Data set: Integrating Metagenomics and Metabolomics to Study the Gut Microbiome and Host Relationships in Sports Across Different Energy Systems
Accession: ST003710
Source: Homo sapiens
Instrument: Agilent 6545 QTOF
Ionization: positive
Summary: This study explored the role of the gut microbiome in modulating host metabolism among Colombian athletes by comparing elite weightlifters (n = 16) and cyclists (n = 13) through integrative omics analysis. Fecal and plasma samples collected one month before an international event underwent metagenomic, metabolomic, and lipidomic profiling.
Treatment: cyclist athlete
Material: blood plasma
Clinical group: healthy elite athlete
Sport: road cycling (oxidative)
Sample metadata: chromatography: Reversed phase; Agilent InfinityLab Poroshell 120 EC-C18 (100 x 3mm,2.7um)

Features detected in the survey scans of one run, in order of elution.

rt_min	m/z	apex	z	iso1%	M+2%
15.28	371.245	2.8e3	-	-	-
15.28	774.630	2.2e3	-	-	-
15.28	464.432	2.0e3	-	-	-
15.28	129.018	1.9e3	-	-	-
15.28	721.592	1.7e3	-	-	-
15.28	557.454	1.4e3	-	-	-
15.30	600.484	4.1e3	1	61	-
15.30	539.431	2.2e3	-	-	-
15.30	812.730	2.1e3	-	-	-
15.30	841.457	1.9e3	-	-	-
15.30	616.463	1.6e3	-	-	-
15.30	904.506	1.4e3	-	-	-
15.31	707.589	2.9e3	-	-	-
15.31	754.588	2.8e3	1	67	-
15.31	800.537	2.5e3	-	-	-
15.31	195.123	2.1e3	-	-	-
15.31	836.669	2.0e3	-	-	-
15.31	898.459	1.9e3	-	-	-
15.31	772.035	1.7e3	-	-	-
15.31	372.245	1.5e3	-	-	-
15.31	455.374	1.5e3	-	-	-
15.33	628.500	5.8e3	1	30	-
15.33	845.529	4.5e3	-	-	-
15.33	767.536	3.5e3	-	-	-
15.33	403.378	2.8e3	-	-	-
15.33	728.563	2.7e3	-	-	-
15.33	69.070	1.8e3	-	-	-
15.33	828.489	1.7e3	-	-	-
15.33	865.524	1.7e3	-	-	-
15.33	256.264	1.6e3	-	-	-
15.33	122.054	1.6e3	-	-	-
15.33	449.363	1.4e3	-	-	-
15.33	841.502	1.4e3	-	-	-
15.35	717.590	6.6e3	-	-	-
15.35	823.601	2.5e3	-	-	-
15.35	771.645	2.3e3	-	-	-
15.35	803.496	2.1e3	-	-	-
15.35	921.470	1.9e3	-	-	-
15.35	380.250	1.8e3	-	-	-
15.35	283.263	1.7e3	-	-	-
15.36	741.532	8.1e3	1	63	-
15.36	664.458	1.3e3	-	-	-
15.38	512.468	7.4e3	-	-	-
15.38	584.475	5.3e3	1	46	-
15.38	478.330	5.0e3	-	-	-
15.38	798.612	3.3e3	-	-	-
15.38	823.542	3.1e3	-	-	-
15.38	381.206	3.1e3	-	-	-
15.38	755.579	1.9e3	-	-	-
15.38	141.114	1.4e3	-	-	-
15.40	538.484	6.0e3	-	-	-
15.40	264.269	4.4e3	-	-	-
15.40	772.544	2.2e3	-	-	-
15.40	824.472	2.1e3	-	-	-
15.40	864.493	1.9e3	-	-	-
15.40	771.026	1.7e3	-	-	-
15.40	349.297	1.6e3	-	-	-
15.40	842.486	1.4e3	-	-	-
15.40	493.390	1.3e3	-	-	-
15.40	304.333	1.3e3	-	-	-
15.41	125.000	7.6e3	-	-	-
15.41	184.099	4.7e3	-	-	-
15.41	823.525	2.9e3	-	-	-
15.41	827.488	2.3e3	-	-	-
15.41	304.318	1.7e3	-	-	-
15.41	87.936	1.6e3	-	-	-
15.41	848.650	1.6e3	-	-	-
15.41	739.573	1.5e3	-	-	-
15.43	540.448	6.3e3	1	39	-
15.43	821.590	5.2e3	-	-	-
15.43	262.254	2.7e3	-	-	-
15.43	734.612	2.0e3	-	-	-
15.43	64.928	1.8e3	-	-	-
15.43	791.621	1.7e3	-	-	-
15.43	732.034	1.6e3	-	-	-
15.43	119.086	1.3e3	-	-	-
15.44	814.572	2.4e3	-	-	-
15.44	129.019	1.5e3	-	-	-
15.44	811.754	1.5e3	-	-	-
15.44	840.516	1.3e3	-	-	-
15.46	496.422	6.8e3	1	35	-
15.46	739.517	5.0e3	-	-	-
15.46	805.500	3.3e3	-	-	-
15.46	62.929	2.8e3	-	-	-
15.46	720.590	2.4e3	-	-	-
15.46	343.287	1.9e3	-	-	-
15.46	785.490	1.9e3	-	-	-
15.48	823.468	3.5e3	-	-	-
15.48	479.333	1.8e3	-	-	-
15.48	770.023	1.8e3	-	-	-
15.48	535.398	1.7e3	-	-	-
15.48	224.128	1.7e3	-	-	-
15.48	59.931	1.6e3	-	-	-
15.48	805.054	1.5e3	-	-	-
15.48	813.039	1.5e3	-	-	-
15.48	770.696	1.4e3	-	-	-
15.48	850.609	1.4e3	-	-	-
15.49	452.395	6.4e3	-	-	-
15.49	185.078	4.3e3	-	-	-
15.49	888.490	1.6e3	-	-	-
15.49	852.464	1.5e3	-	-	-
15.49	910.492	1.4e3	-	-	-
15.49	801.486	1.4e3	-	-	-
15.51	223.064	6.0e3	-	-	-
15.51	435.369	2.8e3	-	-	-
15.51	633.497	2.6e3	-	-	-
15.51	634.501	1.9e3	-	-	-
15.51	550.630	1.6e3	-	-	-
15.51	672.537	1.5e3	-	-	-
15.51	826.558	1.4e3	-	-	-
15.51	135.117	1.4e3	-	-	-
15.51	910.505	1.4e3	-	-	-
15.53	391.343	6.4e3	-	-	-
15.53	347.316	4.7e3	-	-	-
15.53	408.369	3.1e3	-	-	-
15.53	719.583	2.7e3	-	-	-
15.53	812.035	2.3e3	-	-	-
15.53	731.674	1.8e3	-	-	-
15.53	802.591	1.4e3	-	-	-
15.53	726.626	1.4e3	-	-	-
15.54	820.619	6.3e3	-	-	-
15.54	899.498	2.7e3	-	-	-
15.54	107.086	2.4e3	-	-	-
15.54	751.549	1.8e3	-	-	-
15.54	841.459	1.5e3	-	-	-
15.56	468.420	5.0e3	-	-	-
15.56	538.424	4.7e3	-	-	-
15.56	282.222	3.6e3	-	-	-
15.56	95.086	3.0e3	-	-	-
15.56	431.387	3.0e3	-	-	-
15.56	758.023	2.4e3	-	-	-
15.56	825.557	1.9e3	-	-	-
15.56	753.588	1.8e3	-	-	-
15.56	763.633	1.6e3	-	-	-
15.58	501.395	2.3e3	-	-	-
15.58	774.640	2.2e3	-	-	-
15.58	888.508	1.6e3	-	-	-
15.58	212.238	1.6e3	-	-	-
15.58	103.955	1.5e3	-	-	-
15.59	823.533	3.3e3	-	-	-
15.59	773.658	2.2e3	-	-	-
15.59	848.651	1.8e3	-	-	-
15.59	256.300	1.5e3	-	-	-
15.59	133.101	1.3e3	-	-	-
15.61	554.177	7.9e3	-	-	-
15.61	281.051	7.1e3	-	-	-
15.61	555.178	4.8e3	1	57	-
15.61	767.537	3.0e3	-	-	-
15.61	823.515	2.9e3	-	-	-
15.61	794.515	1.7e3	-	-	-
15.61	700.528	1.5e3	-	-	-
15.61	771.534	1.5e3	-	-	-
15.61	828.660	1.5e3	-	-	-
15.61	792.672	1.4e3	-	-	-
15.61	778.581	1.4e3	-	-	-
15.63	788.670	5.5e3	-	-	-
15.63	776.618	2.1e3	-	-	-
15.63	774.656	1.9e3	-	-	-
15.63	441.319	1.8e3	-	-	-
15.63	352.340	1.6e3	-	-	-
15.64	787.532	4.2e3	-	-	-
15.64	872.554	2.0e3	-	-	-
15.64	575.504	1.4e3	-	-	-
15.64	865.488	1.3e3	-	-	-
15.64	887.518	1.3e3	-	-	-
15.66	865.530	1.7e3	-	-	-
15.66	842.488	1.6e3	-	-	-
15.66	812.029	1.4e3	-	-	-
15.66	879.486	1.4e3	-	-	-
15.68	875.651	2.2e3	-	-	-
15.68	961.423	1.8e3	-	-	-
15.68	762.677	1.7e3	-	-	-
15.68	719.534	1.5e3	-	-	-
15.68	743.619	1.4e3	-	-	-
15.68	836.994	1.4e3	-	-	-
15.69	929.482	3.2e3	-	-	-
15.69	864.504	1.8e3	-	-	-
15.69	852.464	1.3e3	-	-	-
15.69	771.523	1.3e3	-	-	-
15.71	861.500	4.5e3	-	-	-
15.71	769.644	2.0e3	-	-	-
15.71	898.610	1.5e3	-	-	-
15.71	921.470	1.3e3	-	-	-
15.73	742.536	3.8e3	-	-	-
15.73	849.548	2.3e3	-	-	-
15.73	230.249	2.0e3	-	-	-
15.73	212.238	1.8e3	-	-	-
15.73	758.225	1.8e3	-	-	-
15.73	860.548	1.5e3	-	-	-
15.73	840.518	1.4e3	-	-	-
15.74	430.383	6.5e3	-	-	-
15.74	718.581	3.5e3	-	-	-
15.74	565.443	2.2e3	-	-	-
15.74	773.652	2.1e3	-	-	-
15.74	577.483	2.0e3	-	-	-
15.74	960.420	1.9e3	-	-	-
15.74	619.492	1.9e3	-	-	-
15.74	672.533	1.3e3	-	-	-
15.76	788.032	3.1e3	-	-	-
15.76	753.561	1.9e3	-	-	-
15.76	900.500	1.8e3	-	-	-
15.76	59.930	1.6e3	-	-	-
15.76	812.038	1.5e3	-	-	-
15.77	860.498	7.4e3	-	-	-
15.77	730.588	2.6e3	-	-	-
15.77	304.334	1.3e3	-	-	-
15.79	813.548	2.0e3	-	-	-
15.81	491.372	7.1e3	1	49	-
15.81	451.378	6.2e3	-	-	-
15.81	263.238	2.1e3	-	-	-
15.81	706.537	1.6e3	-	-	-
15.81	866.503	1.5e3	-	-	-
15.81	700.570	1.5e3	-	-	-
15.81	678.505	1.4e3	-	-	-
15.81	794.718	1.3e3	-	-	-
15.82	415.358	6.3e3	-	-	-
15.82	379.285	5.7e3	-	-	-
15.82	405.374	4.8e3	-	-	-
15.82	291.232	4.0e3	-	-	-
15.82	762.685	2.0e3	-	-	-
15.82	736.575	1.4e3	-	-	-
15.82	536.165	1.3e3	-	-	-
15.84	862.498	4.1e3	1	57	44
15.84	539.432	2.9e3	-	-	-
15.84	452.389	1.5e3	-	-	-
15.86	135.117	2.4e3	-	-	-
15.86	800.036	2.2e3	2	140	-
15.86	734.609	1.9e3	-	-	-
15.86	775.631	1.6e3	-	-	-
15.86	866.529	1.3e3	-	-	-
15.87	503.410	8.1e3	1	40	-
15.87	360.324	4.3e3	-	-	-
15.87	773.624	3.8e3	-	-	-
15.87	406.371	3.7e3	-	-	-
15.87	121.101	2.9e3	-	-	-
15.87	391.358	2.7e3	-	-	-
15.87	114.091	2.5e3	-	-	-
15.87	212.201	2.5e3	-	-	-
15.87	100.076	2.0e3	-	-	-
15.87	149.132	1.8e3	-	-	-
15.87	104.107	1.8e3	-	-	-
15.87	854.621	1.7e3	-	-	-
15.89	561.414	9.0e3	1	38	-
15.89	801.679	2.9e3	-	-	-
15.89	69.070	2.7e3	-	-	-
15.89	399.251	2.3e3	-	-	-
15.89	123.117	1.6e3	-	-	-
15.91	313.168	8.8e3	-	-	-
15.91	354.194	8.1e3	-	-	-
15.91	395.221	6.6e3	-	-	-
15.91	823.530	5.3e3	-	-	-
15.91	835.663	4.3e3	-	-	-
15.91	1070.730	3.7e3	-	-	-
15.91	816.629	3.5e3	-	-	-
15.91	740.523	3.4e3	-	-	-
15.91	356.190	2.9e3	-	-	-
15.91	293.175	2.9e3	-	-	-
15.91	397.217	2.8e3	-	-	-
15.91	860.615	2.5e3	-	-	-
15.91	1072.731	2.4e3	-	-	-
15.91	778.571	2.3e3	-	-	-
15.91	826.560	2.1e3	-	-	-
15.91	842.600	2.1e3	-	-	-
15.91	721.482	1.8e3	-	-	-
15.91	864.511	1.8e3	-	-	-
15.91	119.086	1.8e3	-	-	-
15.91	850.466	1.7e3	-	-	-
15.91	837.669	1.6e3	-	-	-
15.91	840.586	1.4e3	-	-	-
15.91	879.479	1.4e3	-	-	-
15.92	848.549	6.4e3	-	-	-
15.92	203.143	2.9e3	-	-	-
15.92	139.112	2.3e3	-	-	-
15.92	720.589	2.3e3	-	-	-
15.92	107.086	2.1e3	-	-	-
15.92	739.571	1.6e3	-	-	-
15.92	754.620	1.5e3	-	-	-
15.92	849.652	1.3e3	-	-	-
15.94	565.405	7.0e3	1	43	-
15.94	422.304	6.3e3	1	39	-
15.94	697.654	5.3e3	-	-	-
15.94	303.305	3.6e3	-	-	-
15.94	254.248	3.5e3	-	-	-
15.94	156.138	3.3e3	-	-	-
15.94	142.123	3.2e3	-	-	-
15.94	282.279	3.1e3	-	-	-
15.94	789.670	3.0e3	1	62	-
15.94	240.233	2.9e3	-	-	-
15.94	226.217	2.9e3	-	-	-
15.94	128.107	2.9e3	-	-	-
15.94	170.154	2.9e3	-	-	-
15.94	97.102	2.6e3	-	-	-
15.94	198.185	2.5e3	-	-	-
15.94	184.170	2.3e3	-	-	-
15.94	296.296	2.2e3	-	-	-
15.94	822.486	2.1e3	-	-	-
15.94	340.394	1.7e3	-	-	-
15.94	517.388	1.3e3	-	-	-
15.96	720.555	2.6e3	-	-	-
15.96	791.624	1.4e3	-	-	-
15.97	540.500	7.8e3	1	31	-
15.99	757.592	4.7e3	-	-	-
15.99	133.101	2.3e3	-	-	-
15.99	799.568	2.2e3	-	-	-
15.99	748.580	2.2e3	-	-	-
15.99	770.516	1.7e3	-	-	-
15.99	105.070	1.4e3	-	-	-
16.01	474.314	8.4e3	-	-	-
16.01	557.458	6.0e3	1	42	-
16.01	612.556	5.1e3	-	-	-
16.01	253.253	2.6e3	-	-	-
16.01	878.484	1.9e3	-	-	-
16.01	721.550	1.5e3	-	-	-
16.02	184.087	4.4e3	-	-	-
16.02	118.086	1.8e3	-	-	-
16.02	846.638	1.5e3	-	-	-
16.02	285.335	1.5e3	-	-	-
16.04	800.671	2.7e3	-	-	-
16.04	803.603	2.1e3	-	-	-
16.04	864.505	1.8e3	-	-	-
16.04	875.652	1.6e3	-	-	-
16.06	614.600	3.9e3	1	48	-
16.06	700.523	3.6e3	-	-	-
16.06	821.591	3.0e3	-	-	-
16.06	748.597	2.3e3	-	-	-
16.06	850.610	1.9e3	-	-	-
16.06	776.612	1.9e3	-	-	-
16.06	355.070	1.8e3	-	-	-
16.06	597.509	1.5e3	-	-	-
16.06	909.510	1.5e3	-	-	-
16.06	195.123	1.3e3	-	-	-
16.07	730.590	3.7e3	-	-	-
16.07	706.539	2.1e3	-	-	-
16.07	721.594	1.4e3	-	-	-
16.09	284.295	7.9e3	-	-	-
16.09	433.369	4.7e3	-	-	-
16.09	799.668	4.1e3	-	-	-
16.09	283.264	2.0e3	-	-	-
16.09	738.543	1.6e3	-	-	-
16.09	802.609	1.5e3	-	-	-
16.10	491.372	4.0e3	-	-	-
16.10	420.320	3.5e3	-	-	-
16.10	740.556	3.2e3	-	-	-
16.10	802.585	1.9e3	-	-	-
16.10	816.699	1.7e3	-	-	-
16.10	149.058	1.5e3	-	-	-
16.10	825.666	1.4e3	-	-	-
16.10	851.571	1.4e3	-	-	-
16.10	845.633	1.4e3	-	-	-
16.12	822.542	8.9e3	1	67	-
16.12	339.184	7.6e3	-	-	-
16.12	838.632	6.6e3	-	-	-
16.12	814.573	5.6e3	1	50	-
16.12	833.647	5.2e3	-	-	-
16.12	767.538	5.2e3	-	-	-
16.12	858.599	5.0e3	-	-	-
16.12	656.496	4.7e3	-	-	-
16.12	752.522	4.4e3	1	55	-
16.12	821.614	4.2e3	-	-	-
16.12	849.552	3.9e3	1	64	-
16.12	341.178	3.5e3	-	-	-
16.12	822.596	3.4e3	-	-	-
16.12	447.347	3.0e3	-	-	-
16.12	855.579	2.9e3	-	-	-
16.12	150.027	2.9e3	-	-	-
16.12	789.562	2.7e3	-	-	-
16.12	774.655	2.4e3	-	-	-
16.12	842.600	2.4e3	-	-	-
16.12	758.362	2.4e3	-	-	-
16.12	805.621	2.3e3	-	-	-
16.12	840.639	2.1e3	-	-	-
16.12	803.545	1.9e3	-	-	-
16.12	505.425	1.7e3	-	-	-
16.12	859.536	1.6e3	-	-	-
16.12	587.453	1.6e3	-	-	-
16.12	872.553	1.6e3	-	-	-
16.14	575.468	6.3e3	1	44	-
16.14	593.478	6.0e3	1	48	-
16.14	735.574	4.2e3	-	-	-
16.14	830.620	3.4e3	1	54	-
16.14	825.558	3.0e3	-	-	-
16.14	774.632	2.9e3	-	-	-
16.14	754.574	2.7e3	-	-	-
16.14	755.541	2.4e3	-	-	-
16.14	561.488	2.4e3	-	-	-
16.14	721.558	1.8e3	-	-	-
16.14	631.482	1.5e3	-	-	-
16.14	898.611	1.5e3	-	-	-
16.15	822.636	4.2e3	-	-	-
16.15	753.562	2.6e3	-	-	-
16.17	612.470	5.5e3	1	42	-
16.17	842.486	1.7e3	-	-	-
16.17	745.672	1.5e3	-	-	-
16.19	820.586	5.6e3	-	-	-
16.19	405.373	5.0e3	1	28	-
16.19	768.668	2.4e3	-	-	-
16.19	716.524	1.5e3	-	-	-
16.20	645.466	5.5e3	-	-	-
16.20	798.632	4.9e3	-	-	-
16.20	666.641	4.2e3	-	-	-
